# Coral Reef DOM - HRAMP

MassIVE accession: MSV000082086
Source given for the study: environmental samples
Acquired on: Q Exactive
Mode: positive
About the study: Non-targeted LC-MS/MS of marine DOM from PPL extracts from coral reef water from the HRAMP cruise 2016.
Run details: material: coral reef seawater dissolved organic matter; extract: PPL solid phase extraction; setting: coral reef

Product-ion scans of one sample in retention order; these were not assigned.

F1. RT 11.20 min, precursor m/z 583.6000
strong (>30%): 282.2755 283.2821 538.5390
medium (5-30%): 281.2947 299.3053 300.3085

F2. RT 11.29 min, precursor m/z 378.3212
strong (>30%): 85.1013 89.0598 151.0966 179.0914
medium (5-30%): 133.0860 156.1387 157.1417 161.0811 333.2994
weak (<5%): 99.1166 337.2562 361.2956

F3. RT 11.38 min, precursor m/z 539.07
strong (>30%): 282.2746 283.2819 371.1630
medium (5-30%): 281.2937 282.3011 284.2847 299.3049 300.3084

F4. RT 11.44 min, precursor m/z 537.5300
strong (>30%): 281.2946 282.2789
medium (5-30%): 299.3049 301.2105 537.5359
weak (<5%): 90.9768

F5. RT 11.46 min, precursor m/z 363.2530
strong (>30%): 90.9768 149.0234
medium (5-30%): 158.9642 226.9517

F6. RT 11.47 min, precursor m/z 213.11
strong (>30%): 213.1133
medium (5-30%): 129.0478 145.0428 179.0999 195.1312 197.1104
weak (<5%): 88.0757 113.0164 131.0272 147.0219

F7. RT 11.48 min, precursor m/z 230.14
strong (>30%): 230.1410
medium (5-30%): 148.0869 189.1137
weak (<5%): 107.0609 172.0875 212.1292 213.1137

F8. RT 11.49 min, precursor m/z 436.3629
strong (>30%): 89.0598 133.0859 195.1228
medium (5-30%): 85.1012 177.1119 223.1169
weak (<5%): 107.0700 151.0968

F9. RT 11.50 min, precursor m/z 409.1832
strong (>30%): 116.0529 172.1155
medium (5-30%): 204.0876
weak (<5%): 89.0419

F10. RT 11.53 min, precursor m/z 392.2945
strong (>30%): 280.1692 336.2319 392.2950
medium (5-30%): 293.1767 377.2673
weak (<5%): 89.0598 151.0966 158.0966 173.1200 238.1224 263.1435 320.2004 335.2241 362.2477

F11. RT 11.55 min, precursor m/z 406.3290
strong (>30%): 360.3236 406.3292
medium (5-30%): 184.8892
weak (<5%): 89.0597 252.8755

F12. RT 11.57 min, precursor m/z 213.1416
strong (>30%): 213.1416
medium (5-30%): 129.0478 131.0273 145.0428 179.1000 195.1312 197.1106
weak (<5%): 88.0758 113.0163 147.0216

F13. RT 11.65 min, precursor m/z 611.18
strong (>30%): 91.0574 239.0946 285.0091 286.0098 299.0609 300.0611 355.0703 356.0704
medium (5-30%): 92.0568 149.0446 167.0555 168.0553 221.0847 240.0951 282.2788 374.0822 419.9974
weak (<5%): 222.0860 225.0447 281.0514 281.2920 310.3089 311.3132 344.9765 345.9769 373.0827 416.0349 418.9946

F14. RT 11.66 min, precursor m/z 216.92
strong (>30%): 80.9480
medium (5-30%): 90.9767 107.9668

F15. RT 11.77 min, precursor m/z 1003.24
strong (>30%): 91.0574 1003.2438
medium (5-30%): 167.0553 225.0429 285.0090 286.0108 287.0073 299.0617 300.0612 301.0602 302.0625 355.0709 356.0706 357.0679 358.0685 359.0280 360.0288 361.0257 362.0235
weak (<5%): 148.9440 206.8590 370.1114 374.0940 413.9801 447.3510 544.0093 702.0980 871.9953

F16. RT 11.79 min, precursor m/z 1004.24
strong (>30%): 1004.2461
medium (5-30%): 91.0579 299.0605 301.0583 356.0673 357.0700 358.0691
weak (<5%): 91.9237 107.9617 131.9914 152.0885 212.0912 266.0749 287.0078 352.2084 361.0237 376.2327 779.7800 902.7608

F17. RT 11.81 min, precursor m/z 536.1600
strong (>30%): 299.0612
medium (5-30%): 91.0574 149.0450 167.0556 239.0952 281.0507 283.0294 344.9767 359.0286 415.0366
weak (<5%): 223.0635 225.0440 503.1062

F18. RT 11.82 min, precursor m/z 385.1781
strong (>30%): 107.9670 385.1790
weak (<5%): 80.9478 90.9768 157.0127 232.2642 235.7408 304.2227 315.7805

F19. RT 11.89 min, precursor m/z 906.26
strong (>30%): 91.0575 167.0556 225.0435 239.0950 285.0091 299.0613 355.0701 359.0290 429.0890
medium (5-30%): 149.0448 221.0852 226.9515 227.0216 281.0507 283.0298 295.1019 341.0181 342.9966 344.9767 373.0818 415.0386 418.9948
weak (<5%): 114.0735 158.9642 268.9782 355.0276 447.3465

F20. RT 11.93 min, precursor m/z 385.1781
strong (>30%): 385.1787
medium (5-30%): 107.9667
weak (<5%): 78.0912 80.9479 90.9768 159.0667 223.1393 250.7859 339.9585

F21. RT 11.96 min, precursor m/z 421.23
strong (>30%): 90.9768 421.2325
medium (5-30%): 80.9480 146.9818 158.9645 203.0447 216.9229 221.0554 226.9513 321.1436
weak (<5%): 101.8649 107.9668 165.1520 250.0871 289.9369 341.2655 365.1607

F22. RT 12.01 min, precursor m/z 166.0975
strong (>30%): 124.0869 166.0974
medium (5-30%): 125.0710 125.0821
weak (<5%): 84.0445 149.0709

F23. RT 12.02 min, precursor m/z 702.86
strong (>30%): 90.9767 158.9642 226.9517
medium (5-30%): 294.9380 362.9264
weak (<5%): 430.9135

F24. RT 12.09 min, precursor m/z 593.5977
strong (>30%): 309.3257 310.3098
medium (5-30%): 327.3366 593.5985

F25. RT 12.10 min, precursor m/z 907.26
strong (>30%): 91.0574 158.9644 167.0554 225.0429 226.9518 239.0947 285.0089 299.0611 355.0709 356.0699 359.0291 360.0306 362.9251
medium (5-30%): 90.9767 149.0444 221.0848 226.0432 240.0952 281.0491 286.0103 300.0617 344.9772 429.0893 430.0877 430.9121
weak (<5%): 114.0740 358.9940 675.1309

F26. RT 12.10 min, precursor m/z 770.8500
strong (>30%): 90.9767 158.9642 226.9517
medium (5-30%): 362.9266 430.9146
weak (<5%): 294.9371

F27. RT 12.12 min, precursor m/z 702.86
strong (>30%): 90.9767 158.9642 226.9516
medium (5-30%): 362.9263
weak (<5%): 294.9384 430.9121

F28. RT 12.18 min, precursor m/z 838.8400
strong (>30%): 158.9641 226.9515
medium (5-30%): 90.9766 362.9264 430.9139

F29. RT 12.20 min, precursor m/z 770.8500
strong (>30%): 90.9767 158.9643 226.9517
medium (5-30%): 294.9388 362.9268 430.9130

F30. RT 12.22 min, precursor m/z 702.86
strong (>30%): 90.9767 158.9642 226.9517
medium (5-30%): 294.9387 362.9266 430.9142

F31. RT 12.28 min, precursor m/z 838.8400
strong (>30%): 158.9641 226.9517
medium (5-30%): 90.9767 294.9378 362.9261 430.9146

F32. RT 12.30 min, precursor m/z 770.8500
strong (>30%): 90.9767 158.9642 226.9517
medium (5-30%): 362.9265 430.9131
weak (<5%): 294.9381

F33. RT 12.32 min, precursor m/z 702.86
strong (>30%): 90.9767 158.9642 226.9517
medium (5-30%): 294.9382 362.9264 430.9139

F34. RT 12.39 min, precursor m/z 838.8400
strong (>30%): 158.9642 226.9518
medium (5-30%): 90.9768 362.9265 430.9144
weak (<5%): 294.9376

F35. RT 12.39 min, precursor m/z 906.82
strong (>30%): 158.9642 226.9518
medium (5-30%): 90.9767 91.0574 239.0947 285.0095 299.0611 355.0696 359.0296 362.9270 430.9133 906.8254
weak (<5%): 167.0562 429.0876 498.9011

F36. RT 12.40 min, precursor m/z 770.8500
strong (>30%): 90.9767 158.9642 226.9516
medium (5-30%): 362.9263 430.9135
weak (<5%): 294.9386

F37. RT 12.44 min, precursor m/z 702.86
strong (>30%): 90.9767 158.9642 226.9517
medium (5-30%): 294.9386 362.9266 430.9133

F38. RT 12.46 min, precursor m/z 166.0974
strong (>30%): 124.0870 166.0974
medium (5-30%): 125.0709 125.0821
weak (<5%): 84.0445

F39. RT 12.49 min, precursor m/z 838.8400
strong (>30%): 158.9642 226.9516
medium (5-30%): 90.9767 362.9267 430.9138
weak (<5%): 294.9384

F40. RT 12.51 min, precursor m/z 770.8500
strong (>30%): 90.9767 158.9642 226.9516
medium (5-30%): 362.9259 430.9133
weak (<5%): 294.9379

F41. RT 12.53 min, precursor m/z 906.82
strong (>30%): 158.9642 226.9517
medium (5-30%): 90.9767 362.9263 430.9142
weak (<5%): 294.9382

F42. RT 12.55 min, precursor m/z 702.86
strong (>30%): 90.9767 158.9642 226.9516
medium (5-30%): 362.9266 430.9134
weak (<5%): 294.9380

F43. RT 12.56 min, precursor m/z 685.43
strong (>30%): 91.0574 167.0554 225.0430 239.0948 285.0090 355.0699 356.0706 359.0284 360.0289 429.0885 430.0892
medium (5-30%): 149.0449 168.0555 221.0844 222.0850 226.0435 227.0223 240.0954 286.0093 299.0609 300.0614 324.9858 341.0173 342.0177 342.9970 343.9975 418.9950 419.9954

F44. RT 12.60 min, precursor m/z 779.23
strong (>30%): 91.0575 167.0554 285.0083 286.0082 287.0081 299.0607 300.0617 301.0585 355.0706 356.0706 357.0678 358.0694 359.0286 360.0291 361.0266
medium (5-30%): 149.0449 223.0636 225.0424 226.0435 288.0059 302.0578 362.0283 371.1006 372.1020 373.0995 430.0900 431.0881 447.3443

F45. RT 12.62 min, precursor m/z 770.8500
strong (>30%): 90.9767 158.9642 226.9516
medium (5-30%): 362.9267 430.9138
weak (<5%): 294.9376

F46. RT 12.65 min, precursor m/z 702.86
strong (>30%): 90.9767 158.9642 226.9518
medium (5-30%): 362.9268
weak (<5%): 294.9381 430.9135

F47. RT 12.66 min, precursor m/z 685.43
strong (>30%): 91.0574 167.0555 225.0430 239.0949 285.0092 355.0701 356.0707 359.0286 360.0292 429.0886 430.0894 685.4357
medium (5-30%): 114.0734 149.0450 168.0556 221.0847 226.0433 240.0959 286.0094 299.0610 300.0615 341.0175 342.0181 342.9973 343.9975 418.9956 419.9943 447.3466

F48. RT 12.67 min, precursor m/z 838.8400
strong (>30%): 158.9642 226.9517
medium (5-30%): 90.9767 294.9382 362.9268 430.9135

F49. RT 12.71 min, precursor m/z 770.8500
strong (>30%): 90.9767 158.9643 226.9518
medium (5-30%): 362.9265 430.9139
weak (<5%): 294.9389

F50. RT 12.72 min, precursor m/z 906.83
strong (>30%): 158.9642 226.9516
medium (5-30%): 90.9767 362.9263 430.9131
weak (<5%): 294.9365

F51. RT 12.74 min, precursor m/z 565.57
strong (>30%): 282.2786 310.3096
medium (5-30%): 281.2946 299.3050 309.3257 327.3369 565.5660
